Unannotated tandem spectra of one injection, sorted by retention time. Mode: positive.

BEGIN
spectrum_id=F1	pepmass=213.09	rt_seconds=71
mz | RA
--- | ---
89.98 | 6.8
90.48 | 35.3
96.44 | 6.5
97.99 | 23.2
99.47 | 7.7
99.49 | 10.6
100.49 | 7.6
101.00 | 7.1
106.76 | 6.3
107.00 | 29.0
112.26 | 5.9
116.00 | 29.6
117.50 | 6.5
134.98 | 6.2
135.05 | 6.3
137.00 | 100.0
137.50 | 10.0
138.00 | 10.7
138.49 | 13.4
139.00 | 6.0
145.64 | 6.5
146.00 | 49.5
146.51 | 8.4
147.00 | 8.2
176.00 | 30.6
176.51 | 8.3
177.00 | 6.7
213.16 | 5.9
END

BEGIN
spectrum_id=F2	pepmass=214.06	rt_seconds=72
mz | RA
--- | ---
66.88 | 6.6
90.48 | 22.0
91.48 | 18.9
97.99 | 17.1
98.49 | 7.0
98.98 | 6.3
99.49 | 7.2
107.00 | 30.8
107.09 | 8.3
107.50 | 13.0
108.00 | 8.0
108.49 | 6.6
116.00 | 40.0
117.00 | 7.5
125.01 | 7.1
126.50 | 7.1
135.05 | 6.4
136.97 | 6.4
137.00 | 59.2
137.50 | 7.2
138.50 | 11.4
142.40 | 7.2
142.89 | 8.0
146.01 | 100.0
146.51 | 7.1
147.00 | 18.6
176.01 | 22.7
177.00 | 7.3
END

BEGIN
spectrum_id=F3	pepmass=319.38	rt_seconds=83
mz | RA
--- | ---
49.21 | 8.0
100.12 | 8.0
116.86 | 5.3
127.07 | 4.8
136.58 | 5.9
151.54 | 7.8
158.91 | 5.1
162.97 | 100.0
163.98 | 15.2
164.91 | 7.5
164.97 | 18.5
171.84 | 5.3
178.94 | 4.6
180.98 | 42.2
182.98 | 4.6
190.97 | 4.6
208.07 | 5.1
209.98 | 6.9
225.22 | 5.1
239.96 | 5.8
240.03 | 5.0
240.99 | 79.7
241.99 | 6.7
242.98 | 12.3
258.92 | 5.3
258.97 | 6.2
258.99 | 4.9
317.21 | 6.3
END

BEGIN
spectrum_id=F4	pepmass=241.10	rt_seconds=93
mz | RA
--- | ---
56.69 | 5.3
101.28 | 6.4
121.01 | 7.1
126.96 | 5.5
137.80 | 6.4
160.97 | 7.7
161.97 | 8.1
162.97 | 100.0
163.97 | 5.9
164.96 | 5.9
180.40 | 6.8
180.98 | 35.0
188.96 | 7.2
198.99 | 12.7
214.90 | 5.6
218.09 | 7.4
239.13 | 5.3
END

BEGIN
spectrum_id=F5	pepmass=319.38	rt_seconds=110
mz | RA
--- | ---
56.08 | 5.5
77.63 | 4.5
108.53 | 7.6
134.97 | 5.5
147.95 | 7.9
149.01 | 5.5
149.97 | 6.4
155.30 | 5.6
162.84 | 6.8
162.97 | 100.0
163.97 | 9.3
165.95 | 7.6
176.99 | 4.9
180.98 | 24.0
181.95 | 6.8
196.93 | 6.1
204.10 | 5.1
229.91 | 5.2
240.02 | 7.3
240.99 | 58.9
241.99 | 4.9
242.98 | 5.6
244.93 | 4.6
259.00 | 5.6
259.99 | 5.4
280.19 | 5.5
316.96 | 5.9
317.12 | 5.1
END

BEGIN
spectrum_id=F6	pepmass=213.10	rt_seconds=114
mz | RA
--- | ---
90.48 | 15.4
97.99 | 12.8
99.49 | 6.9
107.00 | 32.3
108.49 | 7.0
116.01 | 17.8
117.92 | 6.9
124.97 | 6.9
125.02 | 8.8
129.59 | 7.6
135.05 | 12.8
136.94 | 6.9
137.00 | 67.5
137.07 | 7.4
138.00 | 8.5
139.24 | 7.7
146.00 | 100.0
146.51 | 8.0
150.04 | 6.8
153.00 | 6.8
157.53 | 8.1
169.13 | 6.9
176.01 | 32.3
176.09 | 6.3
176.51 | 12.5
177.01 | 8.5
191.94 | 6.6
195.17 | 7.6
END

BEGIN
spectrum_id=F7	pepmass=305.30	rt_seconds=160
mz | RA
--- | ---
107.07 | 6.2
150.93 | 6.6
158.92 | 5.8
166.06 | 5.1
169.01 | 4.6
209.16 | 5.5
216.95 | 8.8
217.12 | 5.4
223.93 | 5.0
228.94 | 4.6
236.98 | 8.2
244.07 | 5.0
261.18 | 4.9
267.16 | 5.0
274.99 | 6.3
281.91 | 6.3
303.15 | 7.9
305.16 | 100.0
305.21 | 11.2
END

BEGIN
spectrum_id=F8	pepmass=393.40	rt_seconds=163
mz | RA
--- | ---
121.56 | 6.4
133.98 | 6.7
149.03 | 9.2
200.91 | 6.4
213.89 | 7.1
223.09 | 6.0
236.90 | 8.3
236.94 | 5.9
237.11 | 7.0
254.95 | 7.4
262.95 | 5.9
271.21 | 6.9
272.92 | 6.3
274.40 | 6.0
274.91 | 6.2
303.98 | 7.1
312.97 | 8.4
317.02 | 6.7
317.12 | 6.3
325.52 | 6.2
327.93 | 7.8
331.88 | 6.7
368.17 | 6.0
374.65 | 6.7
378.27 | 6.6
391.14 | 6.3
391.20 | 6.2
393.21 | 100.0
END

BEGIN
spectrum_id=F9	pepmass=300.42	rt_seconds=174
mz | RA
--- | ---
57.94 | 3.9
86.01 | 4.0
139.22 | 4.1
140.14 | 9.2
158.05 | 3.9
161.09 | 3.9
161.94 | 4.0
179.96 | 5.3
194.90 | 4.0
206.16 | 5.2
209.15 | 7.7
210.09 | 4.4
220.09 | 5.0
223.94 | 5.9
225.02 | 5.3
225.07 | 4.4
225.12 | 3.9
238.11 | 4.2
240.98 | 4.0
249.67 | 4.6
257.25 | 7.0
269.11 | 5.0
275.19 | 4.3
297.92 | 4.6
298.31 | 3.9
300.10 | 4.2
300.28 | 100.0
300.78 | 34.7
END

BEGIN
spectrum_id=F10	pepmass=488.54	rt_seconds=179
mz | RA
--- | ---
153.02 | 5.9
157.09 | 4.6
162.97 | 5.6
190.91 | 6.5
212.90 | 6.5
255.11 | 4.7
277.07 | 6.0
285.13 | 6.8
303.14 | 9.2
311.19 | 4.8
329.25 | 6.5
331.19 | 4.8
359.88 | 8.2
372.02 | 4.7
391.12 | 5.7
401.12 | 5.5
405.62 | 4.7
407.99 | 6.4
409.31 | 5.0
412.28 | 5.5
412.85 | 4.8
413.27 | 5.9
419.57 | 4.7
442.14 | 5.6
447.69 | 4.7
470.28 | 10.1
486.23 | 5.5
488.30 | 100.0
END

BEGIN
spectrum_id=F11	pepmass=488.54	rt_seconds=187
mz | RA
--- | ---
121.10 | 1.8
153.09 | 2.0
188.53 | 2.1
213.14 | 1.7
291.16 | 2.1
313.15 | 1.8
315.12 | 2.4
316.23 | 1.8
318.59 | 2.3
319.24 | 1.8
341.01 | 1.8
358.07 | 1.7
372.10 | 2.0
379.19 | 1.8
381.16 | 1.8
395.04 | 2.4
413.12 | 1.7
413.26 | 3.4
414.27 | 2.2
419.88 | 1.8
431.29 | 2.3
446.20 | 2.0
470.29 | 2.8
471.29 | 4.2
474.17 | 2.4
485.28 | 2.2
488.30 | 100.0
488.40 | 2.2
END

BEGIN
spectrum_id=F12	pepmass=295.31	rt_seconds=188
mz | RA
--- | ---
87.31 | 3.8
95.09 | 3.5
99.63 | 3.6
145.06 | 6.5
151.12 | 4.0
155.57 | 4.2
157.05 | 3.7
160.13 | 10.8
163.06 | 3.3
183.75 | 3.3
193.13 | 6.0
202.58 | 3.7
211.06 | 3.3
213.15 | 3.3
219.10 | 4.7
221.13 | 14.6
222.13 | 4.3
223.14 | 8.6
228.03 | 3.7
235.10 | 3.7
251.11 | 3.5
252.63 | 8.3
257.19 | 3.3
257.25 | 4.2
261.64 | 8.5
293.17 | 5.2
293.24 | 5.6
295.16 | 100.0
END

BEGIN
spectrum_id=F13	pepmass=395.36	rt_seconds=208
mz | RA
--- | ---
103.05 | 6.6
113.01 | 6.8
122.06 | 7.6
122.09 | 8.4
185.09 | 6.1
203.13 | 6.1
213.12 | 6.6
221.12 | 6.5
223.09 | 7.1
239.14 | 7.4
239.91 | 6.1
244.00 | 7.1
264.19 | 6.5
267.11 | 6.3
272.40 | 9.1
285.12 | 7.3
293.02 | 6.6
303.23 | 6.8
304.49 | 6.6
310.29 | 6.3
334.91 | 6.3
335.12 | 7.3
349.17 | 7.6
353.46 | 8.4
354.06 | 8.1
379.72 | 6.3
393.21 | 14.1
395.16 | 100.0
END

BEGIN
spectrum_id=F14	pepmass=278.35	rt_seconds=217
mz | RA
--- | ---
95.27 | 7.2
104.16 | 7.5
121.06 | 14.9
122.07 | 10.2
127.78 | 6.9
138.09 | 26.0
156.52 | 7.5
158.15 | 8.0
159.05 | 8.6
163.11 | 7.8
177.10 | 7.5
183.09 | 10.2
202.11 | 7.1
203.07 | 8.1
203.11 | 7.7
203.14 | 8.0
220.58 | 9.7
221.12 | 9.4
230.15 | 7.1
240.09 | 7.4
254.07 | 8.1
255.00 | 8.9
258.86 | 6.9
261.15 | 7.4
261.19 | 7.2
276.13 | 7.8
278.18 | 17.9
278.21 | 100.0
END

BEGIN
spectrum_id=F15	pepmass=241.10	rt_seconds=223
mz | RA
--- | ---
90.39 | 4.8
100.07 | 4.6
124.12 | 4.7
133.10 | 6.0
134.98 | 5.3
141.13 | 4.8
149.07 | 5.7
152.48 | 5.4
162.97 | 100.0
163.98 | 8.3
168.82 | 5.2
180.98 | 40.6
181.13 | 6.0
181.98 | 4.5
187.62 | 5.4
192.96 | 4.8
196.12 | 5.6
197.08 | 7.6
198.62 | 4.8
205.12 | 5.0
212.20 | 6.0
215.09 | 8.0
216.10 | 5.4
216.64 | 5.0
217.10 | 4.7
217.14 | 6.4
238.11 | 4.9
240.98 | 10.9
END

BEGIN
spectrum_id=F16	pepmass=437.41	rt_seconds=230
mz | RA
--- | ---
58.15 | 6.5
151.00 | 7.1
167.75 | 5.5
187.12 | 4.8
198.09 | 5.8
207.09 | 5.6
241.82 | 4.3
251.18 | 4.8
284.15 | 4.6
285.08 | 4.6
285.91 | 5.0
296.99 | 5.2
307.11 | 4.3
317.04 | 5.6
322.02 | 5.0
326.22 | 5.0
332.99 | 7.7
359.16 | 4.3
371.50 | 5.0
389.25 | 4.9
391.22 | 5.4
393.28 | 6.7
396.16 | 4.9
397.97 | 4.4
401.22 | 4.6
402.22 | 4.4
435.14 | 4.5
437.19 | 100.0
END

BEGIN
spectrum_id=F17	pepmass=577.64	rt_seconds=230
mz | RA
--- | ---
158.96 | 6.4
205.71 | 8.1
209.33 | 5.7
251.07 | 7.6
286.93 | 7.0
289.06 | 6.0
291.10 | 6.3
293.13 | 7.2
305.18 | 6.0
345.17 | 5.7
367.55 | 8.0
383.01 | 5.5
393.21 | 6.0
419.22 | 8.1
467.22 | 5.4
499.16 | 5.4
500.18 | 6.0
519.49 | 9.5
528.48 | 5.8
537.02 | 6.0
558.68 | 6.3
577.30 | 4.7
577.36 | 100.0
END

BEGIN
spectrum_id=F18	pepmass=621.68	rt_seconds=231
mz | RA
--- | ---
95.05 | 6.1
103.08 | 6.7
189.09 | 5.4
225.07 | 5.5
230.11 | 7.4
267.12 | 5.7
308.16 | 6.5
311.15 | 5.2
329.14 | 7.8
349.04 | 6.1
424.16 | 6.4
426.03 | 8.6
426.82 | 5.2
450.95 | 5.7
463.26 | 4.2
464.25 | 6.5
466.08 | 5.9
480.03 | 10.3
539.13 | 5.1
580.02 | 6.1
621.38 | 100.0
621.46 | 6.7
622.01 | 5.9
END

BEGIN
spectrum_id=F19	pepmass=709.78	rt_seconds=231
mz | RA
--- | ---
185.15 | 8.5
226.95 | 6.9
320.08 | 8.7
353.17 | 8.1
382.83 | 7.7
433.94 | 10.7
437.19 | 37.7
437.26 | 10.5
455.16 | 7.9
458.19 | 7.1
584.79 | 6.9
586.00 | 7.5
607.27 | 6.9
608.85 | 8.9
612.38 | 6.9
617.80 | 7.5
659.97 | 11.0
690.39 | 8.5
709.43 | 100.0
END

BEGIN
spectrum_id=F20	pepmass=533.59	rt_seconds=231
mz | RA
--- | ---
179.18 | 5.2
256.12 | 5.7
277.11 | 6.4
285.08 | 5.4
313.13 | 5.8
313.21 | 5.5
330.91 | 6.4
333.01 | 6.6
334.86 | 6.6
343.14 | 6.4
363.19 | 7.3
371.19 | 5.7
378.30 | 6.6
388.98 | 5.4
389.11 | 5.4
395.19 | 3.6
401.04 | 7.3
401.57 | 5.7
414.84 | 5.7
418.15 | 5.4
432.97 | 6.9
454.98 | 4.0
457.10 | 5.2
515.31 | 5.2
533.33 | 100.0
533.44 | 9.4
END

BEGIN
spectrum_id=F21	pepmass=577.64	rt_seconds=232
mz | RA
--- | ---
158.96 | 3.9
164.11 | 3.9
174.99 | 3.5
188.07 | 3.9
270.13 | 3.8
275.15 | 4.0
302.89 | 3.7
331.33 | 3.5
332.23 | 3.5
337.60 | 3.4
350.90 | 3.6
359.22 | 4.1
374.19 | 3.9
374.99 | 4.2
418.93 | 4.6
419.23 | 3.4
434.34 | 4.6
437.89 | 4.7
442.87 | 4.0
452.27 | 3.8
481.19 | 4.8
503.11 | 3.9
519.49 | 4.0
563.18 | 4.2
574.41 | 3.9
577.36 | 100.0
577.44 | 3.9
577.78 | 3.9
END

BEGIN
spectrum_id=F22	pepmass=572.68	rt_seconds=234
mz | RA
--- | ---
175.07 | 40.6
185.15 | 100.0
236.06 | 50.0
318.42 | 34.9
329.05 | 33.0
333.16 | 54.7
362.98 | 35.8
365.20 | 47.2
419.22 | 37.7
437.20 | 61.3
438.20 | 31.1
438.75 | 34.9
458.81 | 37.7
460.06 | 48.1
511.16 | 48.1
514.63 | 33.0
515.27 | 36.8
555.37 | 40.6
560.00 | 40.6
567.72 | 46.2
572.40 | 74.5
END

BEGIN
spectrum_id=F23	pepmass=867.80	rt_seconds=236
mz | RA
--- | ---
213.44 | 2.3
288.14 | 2.8
359.60 | 2.2
400.59 | 2.4
402.50 | 2.7
422.39 | 2.3
437.20 | 5.8
438.19 | 2.9
439.20 | 2.6
439.25 | 2.3
451.27 | 2.1
453.00 | 2.7
453.16 | 100.0
454.17 | 23.3
455.16 | 12.4
550.12 | 3.5
573.85 | 2.4
627.34 | 2.1
650.85 | 2.4
655.87 | 2.1
742.18 | 2.7
752.14 | 3.1
825.04 | 2.1
END

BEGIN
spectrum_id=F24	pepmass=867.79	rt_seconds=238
mz | RA
--- | ---
148.00 | 5.4
256.12 | 6.0
278.18 | 6.0
355.21 | 7.1
408.13 | 5.7
437.19 | 9.8
438.19 | 3.5
451.19 | 6.1
453.17 | 100.0
454.17 | 33.5
455.17 | 11.3
455.24 | 5.5
456.17 | 6.2
459.24 | 7.4
706.87 | 5.8
724.83 | 5.4
730.37 | 5.2
763.46 | 6.1
768.79 | 6.7
768.95 | 5.7
778.77 | 6.0
783.99 | 6.4
785.81 | 5.7
810.45 | 5.4
END

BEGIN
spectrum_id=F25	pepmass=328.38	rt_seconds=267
mz | RA
--- | ---
57.33 | 8.1
113.00 | 6.5
113.11 | 7.5
133.09 | 6.8
133.98 | 6.7
155.11 | 8.4
173.54 | 7.4
177.16 | 7.5
196.11 | 7.1
215.15 | 9.8
249.95 | 7.4
251.01 | 7.7
257.12 | 7.4
259.53 | 8.9
277.10 | 8.3
283.11 | 7.0
286.30 | 6.7
287.58 | 7.3
289.15 | 7.8
289.94 | 7.8
291.10 | 6.8
293.18 | 6.5
297.09 | 7.8
298.93 | 7.3
306.73 | 7.0
309.14 | 8.0
310.94 | 7.3
328.22 | 100.0
END

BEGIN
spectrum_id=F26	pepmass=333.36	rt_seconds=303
mz | RA
--- | ---
103.99 | 6.6
107.72 | 5.3
182.12 | 5.3
188.08 | 6.3
194.95 | 5.4
205.12 | 6.7
206.13 | 11.6
207.10 | 53.7
209.11 | 5.6
214.81 | 4.5
235.13 | 5.7
245.15 | 5.6
246.16 | 100.0
246.20 | 6.0
247.16 | 13.6
248.14 | 5.0
248.17 | 4.9
257.97 | 6.5
262.10 | 4.6
269.09 | 5.0
270.05 | 4.6
278.15 | 16.4
286.18 | 4.5
287.16 | 17.7
292.04 | 4.5
314.18 | 11.1
315.19 | 7.6
333.20 | 50.7
END

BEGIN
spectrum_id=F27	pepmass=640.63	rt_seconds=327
mz | RA
--- | ---
228.12 | 7.2
235.46 | 4.5
241.15 | 5.2
269.11 | 4.9
270.90 | 4.4
273.10 | 5.5
307.15 | 4.2
320.26 | 4.6
323.07 | 4.3
326.24 | 5.4
368.19 | 4.2
416.20 | 4.5
422.99 | 4.4
429.14 | 5.8
435.86 | 4.6
467.84 | 4.8
470.26 | 5.0
478.86 | 4.8
532.48 | 5.0
541.97 | 4.8
546.28 | 5.0
554.31 | 6.0
568.32 | 6.4
576.18 | 4.7
613.34 | 4.3
619.23 | 4.3
640.31 | 100.0
640.42 | 4.9
END

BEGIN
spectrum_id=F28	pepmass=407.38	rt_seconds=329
mz | RA
--- | ---
128.81 | 12.8
129.99 | 9.5
135.05 | 9.3
156.04 | 9.7
168.92 | 9.1
170.99 | 9.1
184.98 | 10.8
193.08 | 11.3
206.12 | 10.0
206.90 | 10.4
248.87 | 10.4
257.18 | 10.0
264.27 | 10.4
273.99 | 10.0
309.20 | 12.5
315.23 | 10.2
331.57 | 13.2
336.03 | 10.4
336.24 | 14.1
342.97 | 10.4
357.12 | 11.9
364.83 | 9.7
372.92 | 11.3
375.11 | 9.3
393.89 | 10.6
405.18 | 9.3
405.29 | 9.3
407.18 | 100.0
END

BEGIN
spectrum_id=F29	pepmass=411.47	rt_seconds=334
mz | RA
--- | ---
156.04 | 23.6
157.04 | 12.1
169.04 | 16.6
184.29 | 5.1
188.03 | 13.1
198.08 | 5.8
240.13 | 23.9
242.14 | 6.4
255.12 | 7.7
257.07 | 5.0
258.95 | 4.9
269.14 | 10.8
269.65 | 6.6
281.14 | 6.2
283.16 | 5.1
285.16 | 4.9
314.03 | 6.0
325.17 | 5.7
350.20 | 5.3
364.91 | 5.2
371.16 | 5.5
374.31 | 5.1
378.39 | 5.4
380.72 | 5.0
387.11 | 5.2
393.27 | 5.2
411.18 | 5.3
411.27 | 100.0
END

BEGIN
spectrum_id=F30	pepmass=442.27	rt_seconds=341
mz | RA
--- | ---
77.57 | 9.9
142.07 | 8.0
272.99 | 9.1
281.90 | 8.1
287.05 | 7.8
300.10 | 10.4
317.90 | 8.5
340.56 | 7.2
344.88 | 8.0
346.12 | 8.5
364.14 | 8.7
365.13 | 8.3
379.38 | 10.0
385.14 | 8.0
385.73 | 7.8
393.18 | 7.8
398.85 | 8.0
399.32 | 8.3
405.07 | 11.6
405.30 | 7.2
407.05 | 7.8
426.29 | 7.2
427.32 | 8.9
427.56 | 8.7
440.05 | 53.6
440.27 | 10.8
442.05 | 100.0
442.29 | 12.9
END

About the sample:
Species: Cyanobacteria
MS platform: maXis
Preparation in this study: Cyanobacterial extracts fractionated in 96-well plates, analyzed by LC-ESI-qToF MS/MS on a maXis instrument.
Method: LC-ESI-qToF MS/MS, maXis
Project: Cyanobacteria
